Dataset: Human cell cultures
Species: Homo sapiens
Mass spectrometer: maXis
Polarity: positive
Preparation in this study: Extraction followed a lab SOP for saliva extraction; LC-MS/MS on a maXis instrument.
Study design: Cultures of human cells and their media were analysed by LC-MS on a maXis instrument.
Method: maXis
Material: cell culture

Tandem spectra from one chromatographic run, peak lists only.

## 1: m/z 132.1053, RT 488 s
86.102 (11)  87.458 (15)  132.105 (100)

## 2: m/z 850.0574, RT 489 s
225.902 (9)  247.143 (9)  247.927 (10)  256.964 (11)  288.001 (9)  291.155 (13)  299.057 (13)  317.948 (7)  329.190 (8)  339.200 (10)  355.081 (10)  399.043 (8)  466.323 (7)  468.848 (8)  527.321 (7)  655.968 (8)  681.337 (9)  682.529 (8)  683.503 (7)  807.989 (100)  809.006 (24)  815.578 (9)

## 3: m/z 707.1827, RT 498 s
149.133 (41)  273.909 (55)  279.201 (44)  282.055 (44)  286.014 (51)  286.249 (48)  297.086 (56)  299.057 (42)  337.239 (41)  361.027 (100)  361.053 (45)  374.104 (47)  401.838 (49)  429.082 (99)  432.091 (55)  446.121 (51)  463.736 (45)  506.104 (48)  560.638 (63)  622.050 (43)  674.978 (44)  690.559 (51)

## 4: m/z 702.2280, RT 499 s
119.092 (25)  217.166 (27)  225.046 (29)  267.002 (48)  268.000 (21)  268.975 (22)  281.054 (22)  286.006 (28)  299.063 (57)  301.056 (34)  341.019 (44)  355.069 (100)  356.063 (24)  359.046 (40)  371.097 (46)  371.139 (23)  429.085 (60)  445.110 (92)  446.120 (30)  447.101 (25)  520.164 (21)  577.151 (22)

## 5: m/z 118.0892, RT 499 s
117.020 (13)  118.086 (100)  118.125 (26)

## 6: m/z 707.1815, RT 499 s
178.060 (24)  223.060 (14)  255.139 (18)  259.120 (21)  268.827 (16)  285.829 (19)  296.900 (27)  297.091 (24)  356.064 (22)  358.065 (20)  362.034 (18)  374.078 (18)  374.108 (19)  407.260 (17)  407.755 (20)  417.379 (20)  432.084 (15)  448.708 (25)  469.259 (15)  541.818 (23)  664.074 (15)  707.175 (100)

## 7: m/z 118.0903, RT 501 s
118.089 (100)

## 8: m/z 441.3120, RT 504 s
132.100 (72)  184.902 (100)  189.012 (89)  206.130 (36)  284.806 (45)  301.140 (51)  310.195 (100)  310.980 (93)  313.907 (59)  335.293 (47)  348.215 (60)  439.316 (25)  439.419 (51)

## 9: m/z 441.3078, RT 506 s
95.088 (53)  137.093 (100)  150.105 (74)  165.155 (80)  168.038 (57)  184.890 (68)  189.008 (77)  200.861 (74)  203.056 (61)  215.999 (93)  217.005 (57)  217.059 (67)  251.139 (63)  255.158 (67)  257.968 (77)  311.119 (80)  326.116 (93)  339.338 (58)  384.159 (60)  399.322 (89)  422.429 (70)  439.149 (70)

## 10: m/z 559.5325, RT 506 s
129.062 (45)  168.035 (100)  173.979 (41)  264.836 (23)  301.080 (36)  317.227 (33)  317.673 (15)  342.769 (30)  393.121 (29)  419.315 (41)  435.344 (36)  445.240 (29)  448.203 (14)  462.812 (33)  502.251 (40)  543.277 (51)  555.119 (10)  557.271 (35)

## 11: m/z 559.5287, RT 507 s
90.976 (79)  127.113 (56)  152.969 (81)  168.044 (98)  173.991 (42)  288.098 (91)  321.115 (33)  334.115 (47)  344.760 (74)  368.767 (40)  370.833 (40)  377.175 (100)  383.266 (56)  391.316 (45)  393.284 (93)  414.294 (78)  427.826 (87)  475.905 (65)  483.321 (50)  503.318 (15)  557.438 (77)

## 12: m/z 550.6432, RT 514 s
113.092 (69)  215.995 (49)  252.894 (89)  282.288 (85)  295.283 (76)  296.237 (79)  297.183 (47)  298.340 (88)  299.345 (47)  322.131 (78)  352.953 (100)  365.184 (85)  371.093 (60)  377.226 (94)  382.751 (51)  383.258 (68)  384.745 (59)  385.196 (67)  459.416 (59)  517.289 (55)  548.430 (67)  548.593 (54)

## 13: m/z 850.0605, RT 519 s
178.102 (26)  209.076 (16)  249.115 (16)  285.016 (18)  288.969 (16)  315.945 (17)  344.973 (19)  350.975 (14)  372.167 (17)  419.995 (13)  445.157 (18)  446.136 (13)  473.943 (14)  540.720 (15)  564.980 (21)  634.512 (15)  635.771 (24)  693.786 (20)  807.991 (100)  809.013 (49)  848.076 (17)  850.057 (35)

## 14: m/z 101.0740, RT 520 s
86.738 (12)  101.072 (100)

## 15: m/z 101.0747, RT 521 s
99.819 (11)  100.200 (17)  101.073 (100)

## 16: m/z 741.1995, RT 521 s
193.089 (19)  225.054 (25)  281.062 (29)  282.062 (21)  299.071 (100)  300.060 (35)  300.739 (19)  312.303 (36)  326.973 (35)  360.033 (29)  418.031 (27)  429.092 (41)  503.110 (18)  504.117 (23)  505.105 (20)  507.687 (19)  559.534 (28)  574.165 (29)  705.523 (28)  737.469 (19)  737.515 (26)  738.493 (29)

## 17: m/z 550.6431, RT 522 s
99.116 (100)  137.061 (65)  174.006 (52)  209.085 (66)  214.219 (61)  251.274 (17)  314.301 (46)  344.087 (36)  354.333 (27)  365.910 (29)  374.039 (36)  413.096 (62)  417.052 (29)  489.353 (68)  533.435 (54)  546.715 (29)  548.386 (30)  548.478 (42)

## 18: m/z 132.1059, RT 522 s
86.098 (69)  132.103 (100)

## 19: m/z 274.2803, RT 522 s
80.949 (84)  163.150 (100)  173.988 (81)  195.099 (73)  256.262 (84)

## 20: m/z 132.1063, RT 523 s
86.097 (64)  132.103 (100)

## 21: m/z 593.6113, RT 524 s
197.129 (6)  243.900 (7)  267.000 (8)  282.293 (7)  309.323 (25)  310.311 (54)  311.314 (12)  312.322 (6)  323.087 (7)  327.333 (25)  328.334 (7)  328.360 (6)  337.904 (5)  393.216 (6)  533.323 (8)  533.413 (5)  577.527 (6)  591.397 (11)  591.437 (8)  591.471 (5)  591.573 (5)  593.605 (100)

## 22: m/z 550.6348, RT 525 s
107.086 (12)  168.041 (6)  200.867 (6)  207.031 (4)  211.039 (8)  243.843 (5)  249.086 (7)  278.257 (11)  295.115 (5)  299.349 (4)  336.115 (7)  339.132 (7)  378.858 (2)  399.248 (7)  428.013 (8)  433.397 (6)  457.043 (7)  475.415 (4)  476.176 (7)  548.599 (4)  550.632 (100)

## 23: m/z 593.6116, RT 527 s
108.090 (5)  124.077 (6)  139.044 (5)  164.118 (5)  167.053 (5)  168.055 (7)  215.999 (5)  307.144 (4)  309.334 (21)  310.314 (100)  311.318 (26)  312.311 (5)  327.339 (30)  328.340 (7)  329.341 (5)  355.373 (5)  367.106 (5)  428.290 (6)  440.300 (6)  537.154 (4)  567.860 (5)  575.588 (6)

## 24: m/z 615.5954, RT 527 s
227.130 (44)  235.199 (49)  243.043 (7)  249.109 (37)  295.160 (29)  311.171 (50)  313.122 (28)  333.279 (23)  352.958 (29)  385.236 (47)  391.287 (41)  439.233 (33)  444.229 (21)  447.837 (25)  448.847 (59)  449.356 (22)  469.314 (31)  551.695 (30)  576.205 (19)  613.502 (100)

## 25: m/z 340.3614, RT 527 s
110.068 (84)  209.219 (74)  295.205 (100)  305.272 (88)  338.245 (85)

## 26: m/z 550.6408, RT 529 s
138.054 (45)  176.069 (57)  190.896 (48)  216.996 (63)  224.001 (39)  295.276 (60)  296.183 (76)  296.259 (42)  298.340 (63)  311.130 (100)  337.159 (49)  355.163 (40)  358.228 (59)  436.098 (23)  487.344 (35)  508.927 (57)  521.093 (21)  548.393 (30)  548.487 (36)

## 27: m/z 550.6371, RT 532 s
89.056 (43)  190.164 (72)  281.291 (57)  282.265 (75)  296.334 (80)  299.320 (25)  319.153 (85)  377.235 (89)  385.235 (23)  410.183 (17)  414.264 (92)  477.249 (100)  491.219 (89)  495.372 (72)  505.266 (83)  515.384 (31)  534.501 (68)

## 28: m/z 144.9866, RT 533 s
121.968 (62)  144.985 (100)

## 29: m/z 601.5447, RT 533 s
81.036 (76)  245.072 (69)  245.960 (59)  263.838 (69)  266.059 (50)  268.896 (95)  273.927 (100)  284.839 (69)  305.233 (57)  326.094 (47)  385.844 (24)  426.388 (62)  598.206 (75)  598.322 (65)  599.283 (33)  599.465 (39)

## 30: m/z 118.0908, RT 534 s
100.117 (18)  118.089 (100)

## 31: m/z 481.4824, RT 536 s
117.086 (13)  184.889 (16)  198.198 (9)  224.253 (11)  225.233 (47)  226.214 (49)  228.221 (19)  244.242 (10)  282.281 (100)  283.053 (17)  283.284 (14)  291.133 (12)  309.318 (25)  310.309 (22)  312.891 (15)  338.797 (15)  351.990 (8)  395.286 (15)  463.219 (21)  479.320 (17)  479.407 (13)  481.478 (62)

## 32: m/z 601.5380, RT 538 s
82.920 (19)  168.036 (17)  179.109 (12)  197.003 (11)  237.975 (9)  238.109 (10)  245.044 (11)  258.125 (6)  271.119 (9)  289.142 (18)  293.011 (14)  363.163 (13)  469.347 (9)  486.792 (14)  489.239 (11)  557.481 (10)  557.508 (6)  577.958 (15)  585.321 (10)  598.554 (10)  601.530 (100)

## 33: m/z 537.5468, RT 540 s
184.175 (12)  189.965 (7)  195.053 (15)  211.089 (9)  215.993 (11)  263.271 (15)  278.144 (10)  281.305 (37)  282.284 (100)  283.290 (22)  284.292 (14)  299.305 (7)  327.329 (16)  349.156 (9)  365.147 (11)  393.303 (11)  411.233 (11)  497.302 (9)  519.132 (7)  534.430 (10)  535.295 (9)  535.508 (6)

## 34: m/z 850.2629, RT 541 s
223.066 (17)  225.043 (21)  266.997 (16)  281.050 (28)  282.054 (11)  283.052 (19)  285.012 (26)  299.056 (16)  328.960 (12)  341.024 (38)  355.070 (100)  356.071 (31)  357.069 (23)  359.032 (18)  371.102 (54)  372.107 (14)  429.088 (23)  445.114 (45)  447.115 (12)  519.143 (16)  808.012 (23)  815.186 (12)

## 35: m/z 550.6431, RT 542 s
86.106 (63)  115.079 (79)  206.128 (56)  247.119 (46)  282.283 (61)  289.241 (96)  298.356 (53)  320.223 (63)  360.226 (21)  379.130 (47)  383.211 (67)  385.224 (56)  492.253 (80)  501.236 (100)  509.388 (51)  531.456 (76)

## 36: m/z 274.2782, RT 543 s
121.044 (22)  152.962 (21)  215.995 (22)  255.280 (13)  258.232 (15)  272.154 (21)  274.278 (100)

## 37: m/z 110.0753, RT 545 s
109.079 (100)  110.071 (72)

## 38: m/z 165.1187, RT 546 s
124.088 (22)  138.102 (24)  148.084 (17)  165.116 (100)

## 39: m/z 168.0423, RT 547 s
136.084 (47)  151.011 (100)

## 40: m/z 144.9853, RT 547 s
86.059 (9)  103.957 (13)  104.047 (41)  121.968 (87)  144.982 (100)

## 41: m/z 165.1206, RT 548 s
124.088 (100)

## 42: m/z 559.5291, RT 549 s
109.068 (77)  164.122 (70)  165.090 (61)  169.053 (100)  172.995 (61)  248.981 (93)  352.266 (16)  371.101 (38)  388.279 (31)  396.870 (10)  483.238 (30)  488.899 (55)  497.418 (76)  556.279 (53)  557.294 (42)  557.510 (43)

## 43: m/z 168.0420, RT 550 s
109.004 (23)  109.074 (29)  151.015 (68)  168.038 (100)

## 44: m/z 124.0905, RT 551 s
83.065 (4)  105.956 (5)  124.088 (100)

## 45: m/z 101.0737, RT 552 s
92.399 (20)  101.073 (100)

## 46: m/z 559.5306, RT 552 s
104.012 (76)  178.057 (36)  184.887 (31)  190.071 (68)  292.268 (100)  295.886 (25)  301.308 (19)  309.138 (54)  310.839 (49)  342.782 (49)  344.762 (68)  352.917 (83)  357.143 (73)  368.764 (55)  389.031 (47)  441.299 (70)  441.384 (65)  455.348 (67)  483.317 (64)  494.156 (58)  521.214 (56)  557.339 (37)

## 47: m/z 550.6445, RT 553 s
87.058 (56)  87.981 (53)  101.074 (70)  123.042 (68)  168.046 (81)  190.094 (57)  215.042 (10)  238.953 (100)  254.825 (58)  285.862 (13)  296.295 (49)  298.345 (92)  301.212 (67)  310.300 (37)  318.886 (29)  319.007 (70)  338.899 (59)  393.164 (48)  458.990 (24)  494.302 (47)  540.583 (34)  548.332 (34)

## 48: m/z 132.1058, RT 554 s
86.098 (59)  132.104 (100)

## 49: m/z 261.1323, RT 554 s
80.951 (27)  205.070 (20)  261.134 (100)

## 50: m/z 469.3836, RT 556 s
173.988 (59)  215.994 (100)  287.167 (65)  295.900 (88)  299.875 (58)  307.160 (92)  363.205 (39)  365.192 (50)  413.178 (59)  437.224 (39)  467.228 (58)  467.279 (76)

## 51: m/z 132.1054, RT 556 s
86.099 (54)  111.024 (15)  132.104 (100)

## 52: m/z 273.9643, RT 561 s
135.085 (100)  173.995 (78)  192.091 (94)  215.996 (70)  237.976 (78)  256.272 (94)

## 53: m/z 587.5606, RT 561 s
174.014 (13)  216.002 (15)  221.129 (2)  254.055 (12)  401.212 (16)  423.761 (10)  443.142 (9)  455.975 (18)  474.234 (11)  541.038 (10)  584.615 (6)  585.517 (6)  585.558 (17)  587.552 (100)

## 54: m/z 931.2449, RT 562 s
285.090 (11)  296.894 (14)  308.818 (10)  323.181 (12)  345.019 (13)  360.072 (12)  371.107 (34)  372.090 (10)  391.886 (10)  397.868 (11)  433.076 (13)  435.098 (9)  450.106 (11)  474.772 (14)  557.543 (11)  656.319 (12)  785.424 (10)  927.835 (9)  928.266 (10)  929.075 (9)  929.220 (100)  929.284 (19)

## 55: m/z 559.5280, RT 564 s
168.042 (8)  183.941 (9)  291.123 (12)  291.219 (11)  297.007 (2)  353.110 (8)  387.257 (11)  432.039 (8)  434.172 (12)  460.359 (7)  556.369 (11)  556.562 (6)  559.520 (100)

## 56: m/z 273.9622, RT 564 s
177.093 (18)  178.899 (83)  188.098 (63)  215.101 (73)  256.270 (100)  272.257 (37)

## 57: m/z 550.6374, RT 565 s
98.916 (30)  179.118 (29)  180.874 (30)  184.891 (38)  210.957 (30)  215.996 (36)  227.141 (43)  249.109 (69)  253.080 (35)  253.167 (45)  254.033 (28)  271.111 (27)  272.177 (35)  284.957 (44)  296.329 (29)  298.344 (46)  299.360 (100)  304.971 (34)  312.142 (27)  322.965 (56)  425.832 (27)  460.357 (32)

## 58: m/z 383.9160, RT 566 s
80.949 (100)  82.008 (20)  101.000 (5)  191.041 (19)  216.006 (30)  253.950 (20)  319.310 (24)  348.304 (17)

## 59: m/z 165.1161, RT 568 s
124.088 (30)  165.115 (100)

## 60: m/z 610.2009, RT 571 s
98.918 (56)  102.075 (55)  149.045 (56)  221.086 (48)  252.859 (48)  281.054 (65)  283.053 (67)  285.012 (50)  285.028 (54)  294.933 (54)  300.053 (52)  323.131 (48)  355.076 (100)  356.078 (57)  357.058 (48)  357.085 (46)  391.900 (52)  401.006 (47)  505.857 (52)  588.271 (64)  607.426 (47)  608.507 (46)

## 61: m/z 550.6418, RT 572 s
179.081 (77)  207.017 (42)  223.096 (46)  225.010 (18)  357.218 (45)  363.171 (51)  383.875 (65)  406.029 (46)  410.990 (54)  415.166 (100)  420.255 (35)  435.840 (60)  479.308 (82)  488.434 (51)  499.231 (34)  511.379 (57)  512.336 (74)  512.981 (54)  532.923 (43)  548.316 (33)

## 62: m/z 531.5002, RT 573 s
111.119 (75)  113.132 (100)  184.974 (62)  223.092 (84)  242.839 (75)  259.132 (78)  273.116 (53)  314.778 (57)  400.982 (62)  410.878 (36)  455.190 (45)  482.817 (43)  496.247 (92)  529.387 (65)  529.472 (59)

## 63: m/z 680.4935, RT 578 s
178.132 (5)  249.103 (5)  295.940 (5)  297.124 (5)  327.079 (17)  350.153 (6)  383.140 (20)  384.137 (8)  395.247 (5)  439.198 (28)  440.205 (14)  495.266 (41)  496.261 (20)  496.298 (9)  551.328 (49)  552.321 (20)  607.386 (30)  608.402 (10)  609.405 (5)  663.452 (100)  664.454 (30)  665.458 (14)
